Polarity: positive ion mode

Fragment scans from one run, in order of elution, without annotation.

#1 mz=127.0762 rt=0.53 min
mz 81.034 intens 0.121
mz 81.069 intens 0.077
mz 83.035 intens 0.051
mz 83.052 intens 0.147
mz 85.030 intens 0.114
mz 86.032 intens 0.044
mz 99.080 intens 0.091
mz 108.045 intens 0.077
mz 109.064 intens 0.112
mz 115.026 intens 0.086
mz 127.077 intens 1.000

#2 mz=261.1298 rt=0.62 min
mz 98.981 intens 0.089
mz 100.074 intens 0.083
mz 128.031 intens 0.083
mz 136.923 intens 0.097
mz 139.048 intens 0.086
mz 166.063 intens 0.150
mz 190.966 intens 0.077
mz 202.075 intens 0.080
mz 208.105 intens 0.089
mz 209.053 intens 0.091
mz 220.091 intens 0.094
mz 240.046 intens 0.091
mz 241.062 intens 0.089
mz 244.102 intens 0.115
mz 245.159 intens 0.133
mz 250.056 intens 0.094
mz 259.087 intens 0.080
mz 261.129 intens 1.000

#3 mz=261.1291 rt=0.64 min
mz 84.046 intens 0.071
mz 86.097 intens 0.061
mz 118.087 intens 0.064
mz 143.107 intens 0.066
mz 149.055 intens 0.061
mz 151.008 intens 0.064
mz 160.056 intens 0.071
mz 171.075 intens 0.071
mz 171.113 intens 0.064
mz 173.096 intens 0.084
mz 176.122 intens 0.069
mz 185.026 intens 0.081
mz 200.094 intens 0.069
mz 212.050 intens 0.071
mz 235.006 intens 0.081
mz 243.128 intens 0.079
mz 244.120 intens 0.101
mz 261.129 intens 1.000

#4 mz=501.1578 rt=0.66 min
mz 134.059 intens 0.065
mz 165.009 intens 0.070
mz 166.054 intens 0.075
mz 191.053 intens 0.075
mz 221.063 intens 0.063
mz 223.130 intens 0.061
mz 225.070 intens 0.061
mz 241.146 intens 0.063
mz 271.111 intens 0.156
mz 278.999 intens 0.061
mz 281.041 intens 0.082
mz 312.107 intens 0.061
mz 313.094 intens 0.063
mz 317.081 intens 0.093
mz 366.985 intens 0.065
mz 369.114 intens 0.070
mz 374.204 intens 0.068
mz 501.158 intens 1.000

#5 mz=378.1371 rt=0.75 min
mz 96.046 intens 0.047
mz 123.045 intens 0.157
mz 140.046 intens 0.190
mz 145.050 intens 0.130
mz 146.055 intens 0.052
mz 155.070 intens 0.165
mz 181.050 intens 0.173
mz 198.068 intens 0.063
mz 199.059 intens 1.000
mz 216.166 intens 0.055
mz 223.095 intens 0.063
mz 225.107 intens 0.050
mz 226.017 intens 0.050
mz 235.058 intens 0.052
mz 280.993 intens 0.050
mz 296.090 intens 0.048
mz 303.087 intens 0.072
mz 314.075 intens 0.050

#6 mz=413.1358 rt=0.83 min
mz 109.067 intens 0.077
mz 157.058 intens 0.092
mz 183.102 intens 0.453
mz 203.052 intens 0.195
mz 203.089 intens 0.077
mz 211.060 intens 0.104
mz 250.994 intens 0.112
mz 251.090 intens 0.213
mz 253.002 intens 0.130
mz 253.103 intens 0.121
mz 255.118 intens 0.160
mz 282.146 intens 0.104
mz 286.973 intens 0.095
mz 329.122 intens 0.107
mz 352.200 intens 0.080
mz 367.118 intens 0.077
mz 402.046 intens 0.074
mz 413.141 intens 1.000

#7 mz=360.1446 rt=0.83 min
mz 85.034 intens 0.046
mz 95.047 intens 0.048
mz 109.064 intens 0.053
mz 123.045 intens 0.094
mz 125.023 intens 0.055
mz 126.020 intens 0.088
mz 140.046 intens 0.470
mz 155.070 intens 0.265
mz 159.101 intens 0.046
mz 181.060 intens 0.109
mz 182.054 intens 0.065
mz 190.074 intens 0.056
mz 196.132 intens 0.053
mz 199.059 intens 1.000
mz 215.056 intens 0.093
mz 280.087 intens 0.084
mz 281.060 intens 0.048
mz 293.205 intens 0.050

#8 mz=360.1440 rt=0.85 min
mz 123.044 intens 0.058
mz 140.045 intens 0.306
mz 143.106 intens 0.045
mz 144.064 intens 0.036
mz 155.069 intens 0.175
mz 163.039 intens 0.034
mz 168.070 intens 0.041
mz 181.046 intens 0.038
mz 183.101 intens 0.169
mz 184.096 intens 0.035
mz 199.060 intens 1.000
mz 201.101 intens 0.036
mz 217.084 intens 0.049
mz 225.101 intens 0.032
mz 271.113 intens 0.033
mz 280.088 intens 0.132
mz 342.186 intens 0.034
mz 358.121 intens 0.037

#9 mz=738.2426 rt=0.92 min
mz 137.058 intens 0.052
mz 155.072 intens 0.132
mz 180.088 intens 0.339
mz 181.047 intens 0.148
mz 181.091 intens 0.089
mz 183.007 intens 0.045
mz 199.059 intens 0.656
mz 199.096 intens 0.083
mz 201.007 intens 0.045
mz 221.044 intens 0.068
mz 230.021 intens 0.052
mz 257.068 intens 0.047
mz 315.123 intens 0.045
mz 353.118 intens 0.047
mz 375.123 intens 0.118
mz 378.144 intens 0.173
mz 380.101 intens 0.059
mz 383.094 intens 1.000

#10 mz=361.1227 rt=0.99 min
mz 123.044 intens 0.061
mz 125.022 intens 0.069
mz 140.047 intens 0.326
mz 143.110 intens 0.046
mz 155.071 intens 0.229
mz 156.079 intens 0.051
mz 167.074 intens 0.030
mz 173.082 intens 0.037
mz 181.051 intens 0.154
mz 182.055 intens 0.037
mz 199.060 intens 1.000
mz 200.061 intens 0.128
mz 205.081 intens 0.043
mz 275.076 intens 0.030
mz 279.086 intens 0.056
mz 344.161 intens 0.037

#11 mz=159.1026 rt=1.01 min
mz 81.072 intens 0.041
mz 93.070 intens 0.046
mz 95.087 intens 0.061
mz 97.065 intens 0.225
mz 99.082 intens 0.071
mz 123.084 intens 0.034
mz 141.090 intens 1.000
mz 142.094 intens 0.040
mz 159.102 intens 0.116

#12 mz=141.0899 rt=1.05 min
mz 81.064 intens 0.048
mz 85.027 intens 0.062
mz 95.085 intens 0.052
mz 97.066 intens 1.000
mz 113.097 intens 0.168
mz 114.099 intens 0.036
mz 118.027 intens 0.037
mz 118.045 intens 0.070
mz 123.079 intens 0.186
mz 125.022 intens 0.032
mz 127.047 intens 0.061
mz 128.038 intens 0.036
mz 138.042 intens 0.037
mz 141.091 intens 0.660
